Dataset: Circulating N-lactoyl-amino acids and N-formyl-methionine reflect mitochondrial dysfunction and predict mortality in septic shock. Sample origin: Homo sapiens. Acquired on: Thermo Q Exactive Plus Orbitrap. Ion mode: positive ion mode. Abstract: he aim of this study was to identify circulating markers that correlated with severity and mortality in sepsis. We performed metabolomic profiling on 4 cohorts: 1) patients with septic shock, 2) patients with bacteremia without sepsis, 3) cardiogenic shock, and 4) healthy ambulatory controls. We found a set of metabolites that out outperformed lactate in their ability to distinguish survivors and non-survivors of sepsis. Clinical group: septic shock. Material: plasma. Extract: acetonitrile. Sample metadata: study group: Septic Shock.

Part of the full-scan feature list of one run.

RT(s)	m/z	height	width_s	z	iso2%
84	124.087	1.2e8	5	-	-
84	99.055	6.2e6	5	-	-
86	88.076	1.8e6	6	-	-
87	646.031	5.2e7	5	1	4
87	350.217	1.1e7	4	-	-
87	305.159	6.7e6	5	1	-
87	297.242	3.4e6	4	-	-
87	107.070	3.3e6	4	-	-
87	144.982	3.0e6	6	-	-
87	279.232	2.9e6	4	1	-
87	180.159	2.8e6	4	-	-
87	164.136	2.3e6	5	-	-
87	281.247	2.2e6	4	-	-
87	322.186	1.9e6	5	-	-
87	295.227	1.8e6	5	-	-
87	277.085	1.8e6	4	-	-
87	585.269	1.7e6	4	-	-
88	232.027	1.6e7	5	1	4
88	249.054	2.8e6	5	-	-
88	198.128	2.3e6	5	-	-
88	207.102	2.3e6	6	-	-
88	384.295	1.5e6	5	-	-
89	806.569	6.8e7	6	1	-
89	808.583	3.6e7	6	1	-
89	834.600	2.2e7	5	1	30
89	794.605	1.5e7	6	1	22
89	766.574	5.8e6	6	1	-
89	792.589	5.7e6	5	1	-
89	832.584	5.7e6	5	1	-
89	818.605	4.3e6	5	1	-
89	89.617	3.8e6	3	-	-
89	820.620	3.7e6	5	1	-
89	790.574	2.1e6	5	1	-
89	662.026	1.9e6	6	1	-
89	822.635	1.7e6	6	1	20
89	804.554	1.6e6	5	1	-
90	782.569	1.0e8	6	1	-
90	810.600	5.0e7	7	1	18
90	780.553	1.3e7	6	1	-
90	768.589	6.4e6	6	1	-
90	87.398	3.1e6	3	1	-
91	784.584	5.5e7	8	1	-
91	87.174	2.3e6	7	-	-
93	758.570	3.4e8	7	1	-
93	152.071	1.6e7	7	1	-
93	756.554	1.5e7	7	1	-
93	87.398	5.0e6	7	-	-
93	617.999	4.4e6	6	1	-
93	84.507	4.3e6	3	-	-
93	184.073	2.3e6	16	1	-
93	87.510	2.3e6	5	-	-
93	764.522	1.8e6	7	1	-
93	768.553	1.7e6	8	1	-
94	760.583	1.2e8	8	1	10
94	786.600	9.4e7	9	1	20
94	732.553	9.3e6	6	1	-
94	772.585	3.7e6	8	1	30
94	744.553	3.4e6	8	1	-
94	364.130	3.2e6	9	1	-
94	730.538	3.1e6	7	1	-
94	84.619	2.2e6	7	-	-
94	744.590	1.7e6	9	1	-
95	84.284	1.5e7	6	-	-
95	734.568	4.1e6	8	1	9
95	716.522	1.8e6	6	1	-
95	746.567	1.7e6	8	1	13
95	746.605	1.7e6	9	1	12
96	313.212	7.1e6	5	-	-
96	774.563	2.8e6	5	1	-
97	703.574	1.7e7	5	1	-
97	403.361	1.5e7	5	1	-
97	701.559	8.0e6	5	1	-
97	500.304	3.9e6	5	1	-
97	424.342	3.3e6	5	1	-
97	426.358	3.0e6	5	-	-
97	675.543	2.6e6	5	-	-
97	811.666	2.0e6	7	-	-
97	400.342	2.0e6	5	-	-
97	114.091	1.7e6	9	1	-
97	729.590	1.6e6	6	-	-
98	381.367	2.0e7	5	1	2
98	517.331	5.6e6	5	1	-
98	464.283	3.9e6	6	1	-
98	482.293	2.0e6	5	1	-
100	568.339	4.7e6	6	1	-
101	524.371	4.6e7	6	1	5
101	544.340	1.2e7	6	1	-
101	546.356	2.4e6	5	1	-
101	368.279	1.9e6	6	1	-
102	522.356	5.1e7	5	1	-
102	510.355	2.7e6	5	1	3
102	508.376	1.8e6	6	1	-
102	542.323	1.6e6	6	1	-
103	496.340	1.5e8	5	1	5
103	520.340	6.9e7	6	1	-
103	526.293	3.3e6	5	1	-
103	518.321	2.1e6	6	1	-
103	342.264	1.6e6	7	1	-
104	494.324	4.8e6	6	1	-
104	502.292	3.1e6	6	1	-
104	480.309	2.6e6	6	1	-
104	482.324	2.4e6	7	1	-
107	478.293	3.7e6	6	1	-
109	100.076	2.1e6	6	-	-
111	245.070	6.5e6	9	1	6
113	338.052	3.7e6	12	1	15
114	207.059	1.3e7	16	1	4
114	133.086	1.8e6	5	-	-
115	89.060	4.3e6	6	-	-
115	504.338	2.1e6	19	-	-
116	328.233	3.4e6	14	1	-
116	344.245	1.8e6	7	-	-
117	388.275	2.5e6	15	-	-
117	175.087	2.3e6	13	-	-
117	476.335	1.6e6	19	-	-
118	300.202	1.4e8	14	1	2
118	283.175	5.7e7	14	1	2
118	239.149	5.2e7	13	1	1
118	195.123	1.9e7	13	1	2
118	123.055	5.8e6	12	-	-
118	89.060	4.8e6	10	1	-
118	409.183	4.6e6	16	1	-
118	284.207	2.6e6	13	-	-
118	365.157	2.3e6	14	1	-
118	177.112	1.6e6	12	-	-
120	388.254	5.6e8	17	1	3
120	432.280	4.2e8	19	1	3
120	344.228	4.1e8	16	1	2
120	476.307	3.2e8	19	1	4
120	327.201	4.8e7	16	1	3
120	371.227	2.3e7	17	1	3
120	256.175	2.0e7	14	1	2
120	437.235	9.8e6	15	1	5
120	481.262	9.1e6	16	1	6
120	522.338	9.1e6	20	1	-
120	415.253	8.3e6	19	1	-
120	393.209	8.1e6	14	1	-
120	525.288	5.9e6	17	1	-
120	453.209	5.8e6	17	1	9
120	497.236	5.8e6	16	-	-
120	372.259	5.5e6	14	-	-
120	416.285	4.3e6	17	1	-
120	541.262	4.2e6	17	1	-
120	349.183	3.3e6	16	1	-
120	459.280	3.0e6	19	-	-
120	460.311	3.0e6	20	-	-
120	305.157	1.6e6	15	-	-
122	585.288	2.2e6	19	1	-
122	344.211	2.2e6	17	-	-
123	432.311	3.0e6	19	-	-
123	569.314	2.7e6	17	-	-
123	151.096	2.4e6	10	-	-
123	476.342	2.1e6	20	-	-
124	185.128	9.8e6	14	1	-
128	520.333	1.9e8	21	1	-
128	564.359	9.2e7	22	1	6
128	608.385	3.6e7	22	-	-
128	610.391	2.5e6	21	-	-
131	153.066	2.1e7	16	1	1
131	609.388	1.1e7	21	-	-
131	372.202	7.9e6	25	1	-
131	357.236	7.4e6	20	2	-
131	335.223	6.2e6	21	2	-
131	212.118	3.3e6	20	1	-
131	326.709	2.8e6	21	-	-
132	496.340	4.5e7	21	1	5
132	652.411	1.2e7	22	1	8
132	522.355	1.2e7	19	1	-
132	524.371	1.1e7	20	1	5
132	696.437	3.7e6	20	1	10
132	544.339	3.3e6	22	1	-
132	379.249	3.0e6	22	2	-
132	494.324	1.9e6	20	-	-
136	362.175	1.6e6	15	1	-
139	362.151	2.8e8	15	1	2
140	420.204	1.3e7	12	1	3
140	723.294	9.8e6	12	1	11
140	371.170	2.7e6	22	-	-
140	384.133	2.3e6	16	1	-
142	316.248	1.9e6	20	1	-
142	518.322	1.9e6	21	1	-
144	388.196	7.9e6	17	1	4
144	177.127	5.9e6	23	-	-
144	478.293	1.7e6	23	1	-
145	393.152	3.1e6	17	1	3
151	314.233	8.1e6	22	1	-
157	121.072	6.2e6	9	1	-
157	533.325	3.1e6	32	1	4
157	312.217	1.6e6	18	1	-
158	450.321	6.4e6	35	-	-
158	432.311	5.6e6	35	1	4
166	291.236	2.0e7	20	1	1
166	310.201	3.9e6	23	1	-
166	414.300	3.5e6	35	1	-
166	288.217	3.2e6	20	1	-
166	451.325	1.8e6	35	-	-
171	137.071	1.5e6	10	1	-
174	472.303	3.8e6	29	1	5
178	154.061	2.4e6	7	1	1
178	409.147	1.5e6	18	1	3
